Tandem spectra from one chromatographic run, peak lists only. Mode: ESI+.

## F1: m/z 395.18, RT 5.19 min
98.097:100 99.100:3 107.086:4 121.101:3 182.154:14 231.136:5 311.117:55 312.119:4 395.175:3

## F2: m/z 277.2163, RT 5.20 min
67.055:9 79.055:9 81.070:17 93.070:15 95.086:12 107.086:14 111.044:11 121.102:14 135.117:16 137.060:100

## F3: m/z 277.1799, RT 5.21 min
67.055:6 81.070:14 93.070:12 95.086:8 107.086:9 111.044:10 121.101:10 135.117:11 137.060:100 147.117:6

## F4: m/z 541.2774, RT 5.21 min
63.932:23 63.936:76 73.029:5 119.086:11 187.148:8 215.105:29 257.152:9 287.162:100 390.141:6 541.273:8

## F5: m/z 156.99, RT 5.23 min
74.938:31 78.998:8 92.948:10 97.008:15 106.992:41 115.964:100 125.003:47 133.975:18

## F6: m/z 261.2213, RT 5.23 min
67.055:52 81.070:68 93.070:100 95.086:71 107.086:81 121.101:90 135.117:82 149.132:64 243.210:54 261.221:61

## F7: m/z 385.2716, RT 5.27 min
59.032:3 59.894:4 95.086:6 109.101:4 121.101:5 376.765:4 385.271:100

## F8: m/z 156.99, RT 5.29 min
74.938:33 78.997:7 92.948:10 97.008:13 106.992:36 115.964:100 125.003:41 133.975:19

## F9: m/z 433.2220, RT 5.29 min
98.984:58 169.086:21 181.086:100 193.085:7 195.065:28 195.101:17 209.117:23 216.114:43 232.109:19 247.132:18

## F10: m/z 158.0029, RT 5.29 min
55.935:7 74.938:14 78.997:17 97.008:31 106.992:89 115.964:37 117.960:18 125.003:100 128.951:9 133.975:6

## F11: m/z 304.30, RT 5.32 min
58.066:36 91.055:100 202.896:4 212.237:58 213.241:4 245.151:24 304.299:61

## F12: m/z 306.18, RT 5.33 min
58.066:10 91.055:24 92.058:12 212.237:4 213.240:11 245.151:100 246.155:35 306.176:41

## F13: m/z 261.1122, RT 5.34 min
65.018:5 93.070:4 197.095:5 215.106:19 225.091:23 228.078:6 233.115:4 243.101:100 244.105:7 261.109:37

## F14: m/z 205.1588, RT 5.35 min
67.055:29 81.070:34 93.070:30 95.086:29 107.086:28 121.101:44 131.086:35 145.101:24 187.148:35 205.159:100

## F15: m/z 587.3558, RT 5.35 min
245.151:33 305.172:100 306.174:3

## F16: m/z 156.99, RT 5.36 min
74.938:31 78.998:7 92.948:11 97.008:12 106.992:39 115.964:100 116.973:3 125.003:41 133.975:16

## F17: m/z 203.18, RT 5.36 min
81.070:23 95.086:56 105.070:24 107.086:38 109.101:41 119.086:22 121.101:22 147.117:42 161.132:22 203.179:100

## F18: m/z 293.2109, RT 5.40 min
67.055:12 81.070:13 91.055:5 93.070:15 95.049:9 95.086:13 107.086:9 109.101:5 119.086:10 293.210:100

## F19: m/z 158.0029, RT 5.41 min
55.935:7 74.938:15 78.998:17 97.008:31 106.992:89 115.964:40 117.960:20 125.003:100 128.951:8 133.975:7

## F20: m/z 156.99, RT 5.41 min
74.938:33 78.997:7 92.948:11 97.008:12 106.992:34 115.964:100 125.003:38 133.975:18

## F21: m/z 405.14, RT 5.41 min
115.964:100 128.001:6 131.000:7 133.975:20 140.000:6 143.000:8 145.016:16 155.037:11 173.047:7 213.931:9

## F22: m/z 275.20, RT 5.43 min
81.070:44 91.055:47 95.086:31 105.070:72 119.086:61 133.101:100 145.101:32 147.117:83 159.117:30 275.200:90

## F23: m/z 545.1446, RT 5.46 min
427.081:28 429.100:21 441.098:16 445.091:35 456.083:19 459.107:100 460.112:23 470.099:22 471.108:42 487.103:57

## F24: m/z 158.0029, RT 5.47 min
55.935:7 74.938:17 78.998:16 97.008:30 106.992:90 115.964:48 117.960:23 125.003:100 128.951:8 133.975:8

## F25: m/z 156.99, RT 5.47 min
74.938:31 78.998:6 92.948:10 97.008:12 106.992:33 115.964:100 125.003:38 133.975:16

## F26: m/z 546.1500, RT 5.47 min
427.080:33 429.099:22 445.091:35 456.083:27 459.107:100 460.111:53 470.099:21 471.106:44 487.102:56 488.106:33

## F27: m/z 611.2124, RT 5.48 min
179.070:29 363.086:25 381.097:41 423.107:100 455.149:22 473.161:42 477.118:37 491.171:23 515.170:61 533.181:86

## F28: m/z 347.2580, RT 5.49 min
55.055:4 95.086:10 105.070:3 119.086:55 133.101:9 135.117:4 147.117:10 189.164:100 190.167:3 207.175:3

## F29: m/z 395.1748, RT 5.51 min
98.097:100 182.154:16 311.117:55 312.119:4 395.173:3

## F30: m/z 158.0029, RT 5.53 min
74.938:18 76.934:8 78.998:18 97.008:32 106.992:91 115.964:46 117.960:22 125.003:100 128.951:9 133.975:7

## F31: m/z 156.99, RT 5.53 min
74.938:30 78.998:6 92.948:9 97.008:10 106.992:28 115.964:100 125.003:32 133.975:16

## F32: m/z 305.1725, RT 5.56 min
91.055:21 212.237:6 219.018:5 305.169:100

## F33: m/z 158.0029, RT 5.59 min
74.938:20 76.933:9 78.998:18 97.008:30 106.992:93 115.964:52 117.960:23 125.003:100 128.951:7 133.975:9

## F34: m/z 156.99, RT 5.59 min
74.938:30 78.998:6 92.948:10 97.008:10 106.992:30 115.964:100 125.003:33 133.975:18

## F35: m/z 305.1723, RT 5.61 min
87.985:38 91.055:100 132.968:38 256.179:44 297.147:45

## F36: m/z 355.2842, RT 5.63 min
67.055:52 69.071:54 81.070:97 83.086:43 95.086:100 97.102:33 107.086:34 109.101:64 121.101:43 123.117:37

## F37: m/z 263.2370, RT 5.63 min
67.055:57 81.070:100 93.070:26 95.086:96 109.101:61 121.101:24 123.117:24 133.101:26 245.226:24 263.237:22

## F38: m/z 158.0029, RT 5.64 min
74.938:21 76.933:9 78.998:15 97.008:31 106.992:88 115.964:52 117.960:25 125.003:100 128.951:8 133.975:10

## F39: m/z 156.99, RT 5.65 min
74.938:32 78.998:5 92.948:10 97.008:9 106.992:25 115.964:100 125.003:29 133.975:17

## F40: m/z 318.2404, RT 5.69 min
60.045:7 64.052:30 64.056:22 80.913:4 98.050:4 133.100:5 168.060:4 318.241:100

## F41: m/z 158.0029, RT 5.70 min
74.938:23 76.933:10 78.997:17 92.948:8 97.008:31 106.992:92 115.964:62 117.960:30 125.003:100 133.975:11

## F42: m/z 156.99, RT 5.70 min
74.938:31 78.997:4 92.948:10 97.008:9 106.992:25 115.964:100 125.003:29 133.975:19

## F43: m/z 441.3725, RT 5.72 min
95.086:87 107.086:51 109.101:100 121.101:76 133.101:75 135.117:72 147.117:58 149.133:77 161.132:59 203.178:51

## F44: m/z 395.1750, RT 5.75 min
96.081:4 98.097:100 182.154:16 311.117:54 312.120:4

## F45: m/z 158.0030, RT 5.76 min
74.938:24 76.933:10 78.997:18 97.008:34 106.992:94 115.964:66 117.960:33 125.003:100 128.951:7 133.975:10

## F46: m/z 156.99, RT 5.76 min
74.938:31 78.997:4 92.948:10 97.008:7 106.992:22 115.964:100 125.003:23 133.975:19

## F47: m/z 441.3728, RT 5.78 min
95.086:79 107.086:56 109.101:100 119.086:57 121.101:59 133.101:64 135.117:70 147.116:47 149.132:91 161.132:57

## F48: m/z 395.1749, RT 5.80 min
64.006:11 96.081:3 98.097:100 99.100:3 182.154:13 311.117:52

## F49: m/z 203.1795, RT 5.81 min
81.070:26 84.960:23 95.086:48 105.070:87 109.101:44 119.086:41 133.101:55 147.117:100 161.132:33 203.179:90

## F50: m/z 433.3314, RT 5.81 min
95.086:48 107.086:27 109.101:38 121.101:33 125.096:29 133.101:39 135.117:33 147.117:40 189.164:33 191.179:100

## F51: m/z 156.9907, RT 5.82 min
74.938:31 78.998:3 92.948:10 97.008:7 106.992:19 115.964:100 125.003:22 133.975:17

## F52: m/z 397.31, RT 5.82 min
95.086:66 107.086:43 109.101:46 119.086:43 121.101:59 125.096:100 133.101:69 135.117:47 147.117:51 161.132:32

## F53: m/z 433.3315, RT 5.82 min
95.086:57 109.101:37 119.086:32 121.101:36 125.096:35 133.101:41 135.117:35 147.117:44 189.164:34 191.179:100

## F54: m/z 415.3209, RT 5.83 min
95.086:100 107.086:76 109.101:86 121.101:70 125.096:79 133.101:99 135.117:66 147.117:64 167.106:54 191.179:64

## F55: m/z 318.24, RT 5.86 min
60.045:4 67.075:2 95.086:3 167.839:2 189.029:3 225.159:2 262.144:17 283.114:2 318.240:100

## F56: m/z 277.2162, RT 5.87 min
67.055:22 79.055:42 81.070:37 93.070:100 95.086:24 107.086:52 121.101:32 135.117:30 149.132:20 235.169:60

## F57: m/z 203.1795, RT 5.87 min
81.070:27 95.086:57 105.070:28 107.086:31 109.102:34 119.086:25 133.101:29 147.117:65 161.132:23 203.179:100

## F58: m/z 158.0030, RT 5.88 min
74.938:29 76.934:11 78.998:17 92.948:9 97.008:32 106.992:90 115.964:75 117.960:34 125.003:100 133.975:12

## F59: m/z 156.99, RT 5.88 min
74.938:30 78.997:3 92.948:9 97.008:6 106.992:19 115.964:100 125.003:20 133.975:17

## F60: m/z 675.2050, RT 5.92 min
57.059:2 505.108:18 550.931:3 675.205:100

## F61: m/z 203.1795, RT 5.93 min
81.070:47 95.086:31 105.070:43 109.101:30 119.086:38 121.101:23 133.101:43 147.117:92 161.132:30 203.179:100

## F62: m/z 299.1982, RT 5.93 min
57.070:12 69.070:9 69.078:6 71.086:9 75.086:5 83.086:9 95.086:10 104.071:7 199.111:6 299.198:100

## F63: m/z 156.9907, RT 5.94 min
74.938:31 78.997:3 92.948:10 97.008:6 106.992:16 115.964:100 125.003:18 133.975:19

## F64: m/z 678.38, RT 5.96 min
347.095:6 515.319:100 516.322:46 678.375:57

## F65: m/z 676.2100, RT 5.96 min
347.094:3 515.319:100 615.180:6 676.208:57

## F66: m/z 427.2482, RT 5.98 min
69.070:41 81.071:33 83.086:27 85.065:48 105.070:44 111.081:100 157.101:30 159.117:100 161.132:36 287.189:43

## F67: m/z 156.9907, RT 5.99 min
74.938:32 92.948:10 97.008:6 106.992:17 115.964:100 125.003:19 133.975:17

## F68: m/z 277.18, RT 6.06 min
67.055:32 69.071:32 79.055:46 81.070:50 93.070:83 95.086:32 105.070:21 107.086:45 121.101:29 137.060:100

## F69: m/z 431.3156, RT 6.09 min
81.070:22 95.086:42 107.086:24 109.101:30 123.117:100 133.101:22 147.117:35 161.132:24 271.168:20 413.304:23

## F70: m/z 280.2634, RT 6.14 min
55.055:25 57.071:29 67.055:62 69.070:55 81.070:86 83.086:37 95.086:100 97.101:29 109.101:75 123.117:25

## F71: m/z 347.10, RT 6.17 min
233.081:23 234.084:52 262.079:48 286.079:21 304.089:35 310.079:19 328.089:100 329.092:32 331.077:47 332.079:16

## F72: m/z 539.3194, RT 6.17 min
67.055:3 69.070:3 121.100:3 185.041:3 257.785:2 539.318:100

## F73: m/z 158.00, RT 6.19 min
74.938:36 76.934:16 78.998:14 92.949:12 97.008:27 106.992:74 115.964:100 117.960:48 125.003:79 133.975:17

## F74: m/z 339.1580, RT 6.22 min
116.972:99 116.984:25 131.000:24 140.000:20 145.016:34 158.995:39 173.011:65 174.990:100 177.006:59 189.006:77

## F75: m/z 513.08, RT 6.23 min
224.969:54 242.980:72 247.985:67 265.995:100 293.990:5 315.017:6 333.026:7 343.011:7 399.001:60 400.002:5

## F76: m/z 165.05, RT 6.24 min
72.938:5 83.013:7 84.946:4 102.957:4 113.964:17 115.964:100 116.972:28 131.974:3 133.975:13 142.966:7

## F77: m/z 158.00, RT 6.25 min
74.938:36 76.933:16 78.998:10 92.948:12 97.008:20 106.992:56 115.964:100 117.960:45 125.003:62 133.975:16

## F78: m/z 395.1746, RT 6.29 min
57.070:4 98.097:100 182.154:14 189.006:5 311.117:48 312.120:4

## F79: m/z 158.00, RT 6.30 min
74.938:37 76.934:16 78.998:11 92.948:12 97.008:21 106.992:54 115.964:100 117.960:49 125.003:61 133.975:18

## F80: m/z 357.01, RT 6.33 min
268.995:1 312.997:1 313.992:4 320.044:1 322.042:1 324.983:1 340.993:1 341.987:10 342.991:1 357.010:100

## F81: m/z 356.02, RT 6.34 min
305.019:2 311.995:15 312.999:4 313.991:7 320.044:10 321.047:2 339.990:28 340.993:8 341.987:17 356.017:100

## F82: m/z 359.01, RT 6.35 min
270.992:1 304.032:1 313.989:1 314.996:2 315.989:5 322.042:2 342.990:6 343.984:10 344.987:1 359.008:100

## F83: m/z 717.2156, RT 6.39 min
66.976:2 89.060:2 253.034:2 505.110:21 657.192:25 658.204:3 717.214:100

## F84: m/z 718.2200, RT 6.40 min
432.878:7 505.110:47 506.110:18 506.586:6 638.565:7 640.767:6 657.197:39 658.193:29 661.115:7 718.217:100

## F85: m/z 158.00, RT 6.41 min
74.938:39 76.933:15 92.948:12 97.008:16 102.092:10 106.992:43 115.964:100 117.960:44 125.003:50 133.975:18

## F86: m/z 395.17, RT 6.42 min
57.070:3 98.097:100 182.154:15 311.117:48 312.121:3

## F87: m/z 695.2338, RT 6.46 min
179.070:32 363.086:53 381.096:22 423.107:100 441.117:22 455.148:41 473.162:30 515.170:99 533.180:92 593.203:22

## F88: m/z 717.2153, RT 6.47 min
57.023:2 354.177:2 440.353:2 478.122:3 491.496:2 505.111:31 506.110:2 657.192:30 658.196:2 717.215:100

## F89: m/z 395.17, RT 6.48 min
57.071:3 95.086:3 98.097:100 182.154:17 311.117:52 312.119:3

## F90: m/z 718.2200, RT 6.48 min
286.963:5 461.120:4 505.110:49 506.112:29 560.567:5 594.133:5 657.196:43 658.195:25 687.796:5 718.219:100

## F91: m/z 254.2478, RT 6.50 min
57.071:49 69.070:82 71.086:32 81.070:40 83.086:100 95.086:34 97.102:72 100.076:31 121.101:30 135.117:35

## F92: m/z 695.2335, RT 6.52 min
179.070:22 363.085:33 381.096:14 423.106:100 455.149:19 473.158:15 483.134:15 515.169:58 533.179:35 575.189:34

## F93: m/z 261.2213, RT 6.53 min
79.055:60 81.070:71 93.070:100 95.086:70 107.086:83 121.101:97 135.117:78 149.132:68 243.211:58 261.221:69

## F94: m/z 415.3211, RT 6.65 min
95.086:100 109.101:77 121.101:79 135.117:79 147.117:64 149.133:70 159.117:76 173.132:76 177.127:67 191.143:91

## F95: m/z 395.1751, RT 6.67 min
63.938:4 63.942:4 98.097:100 182.154:16 311.117:50 312.118:4 395.176:3

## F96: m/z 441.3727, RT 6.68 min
69.070:53 81.070:38 95.086:56 107.086:41 109.101:43 121.101:39 123.117:33 135.117:32 137.060:32 163.148:100

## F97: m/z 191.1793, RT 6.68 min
69.070:24 83.086:17 93.070:19 95.086:62 107.086:40 109.101:54 121.101:62 135.117:88 149.132:43 191.179:100

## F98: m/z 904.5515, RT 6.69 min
63.958:56 89.060:6 107.065:3 172.002:3 188.085:4 404.404:4 455.226:5 664.367:51 665.368:6 904.549:100

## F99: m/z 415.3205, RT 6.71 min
95.086:99 109.101:63 121.101:81 133.101:60 135.117:86 147.117:55 149.132:60 173.132:58 177.127:66 191.143:100

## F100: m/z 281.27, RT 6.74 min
55.055:32 57.071:31 67.055:48 69.070:77 81.070:95 83.086:75 95.086:100 97.102:55 109.101:69 123.117:34

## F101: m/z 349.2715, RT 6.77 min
57.070:4 69.070:4 81.070:5 89.060:4 95.086:4 321.882:4 332.067:3 349.270:100

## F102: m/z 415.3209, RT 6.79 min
81.070:39 95.086:84 107.086:49 109.101:100 119.086:40 121.101:70 133.101:57 135.117:50 147.117:48 189.164:31

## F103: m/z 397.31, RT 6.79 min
81.070:49 95.086:100 107.086:60 109.101:62 119.086:45 121.101:66 133.101:62 135.117:55 147.117:54 189.164:43

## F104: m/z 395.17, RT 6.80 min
57.071:4 89.060:3 95.086:3 98.097:100 182.154:15 311.117:46

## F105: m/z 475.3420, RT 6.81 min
95.086:42 107.086:26 109.101:25 121.101:20 125.096:20 133.102:31 135.117:30 149.132:20 189.164:25 191.180:100

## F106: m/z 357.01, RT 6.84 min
268.995:1 340.993:6 341.987:41 342.990:3 357.010:100

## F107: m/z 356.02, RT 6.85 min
266.997:4 311.994:3 339.990:100 340.993:37 341.987:65 356.016:99

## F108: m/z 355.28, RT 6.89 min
81.070:4 339.990:100 340.993:10 355.281:10

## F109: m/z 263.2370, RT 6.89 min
67.055:62 69.071:22 81.070:98 83.086:22 93.070:23 95.086:100 109.101:59 121.101:22 123.117:27 133.102:22

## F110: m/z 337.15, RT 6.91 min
156.996:22 159.011:55 171.011:34 172.990:26 176.985:78 187.006:38 189.006:22 191.001:100 205.017:29 227.037:42

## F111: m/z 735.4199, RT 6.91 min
253.080:5 370.199:4 441.236:16 457.231:100 458.234:12 499.242:4 513.257:4 514.267:5 679.357:10 735.419:42

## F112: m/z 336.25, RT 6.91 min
157.016:57 159.011:41 169.016:31 174.990:69 176.985:44 185.011:37 189.006:100 191.001:72 203.021:31 225.042:30

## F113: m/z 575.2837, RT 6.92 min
142.939:4 195.060:2 239.086:1 265.102:1 455.334:36 456.338:5 495.327:10 575.281:100

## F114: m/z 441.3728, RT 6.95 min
95.086:87 107.086:59 109.101:100 119.086:55 121.101:78 133.101:71 135.117:84 147.117:71 149.132:93 203.180:53

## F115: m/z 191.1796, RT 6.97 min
69.071:23 83.086:12 93.070:16 95.086:60 107.086:33 109.102:29 121.101:68 135.117:59 149.133:14 191.180:100

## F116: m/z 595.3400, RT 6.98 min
262.086:26 280.097:18 294.076:50 449.235:31 450.242:21 451.251:26 465.267:69 467.283:100 491.255:17 531.298:28

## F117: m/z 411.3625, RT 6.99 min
81.070:44 95.086:100 107.086:61 109.102:48 121.101:59 135.117:41 149.133:50 163.148:93 189.164:45 203.180:37

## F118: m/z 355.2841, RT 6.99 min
67.055:46 69.071:43 81.071:100 83.086:32 95.086:87 97.102:33 109.102:53 121.101:41 147.117:29 355.282:86

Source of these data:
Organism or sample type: Euphorbiaceae
MS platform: Q-Exactive Plus
Preparation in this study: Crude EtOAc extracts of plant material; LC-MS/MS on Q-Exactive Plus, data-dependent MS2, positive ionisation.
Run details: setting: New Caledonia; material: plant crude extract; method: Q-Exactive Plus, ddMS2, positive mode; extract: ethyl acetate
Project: New Caledonian Euphorbiaceae part2
MassIVE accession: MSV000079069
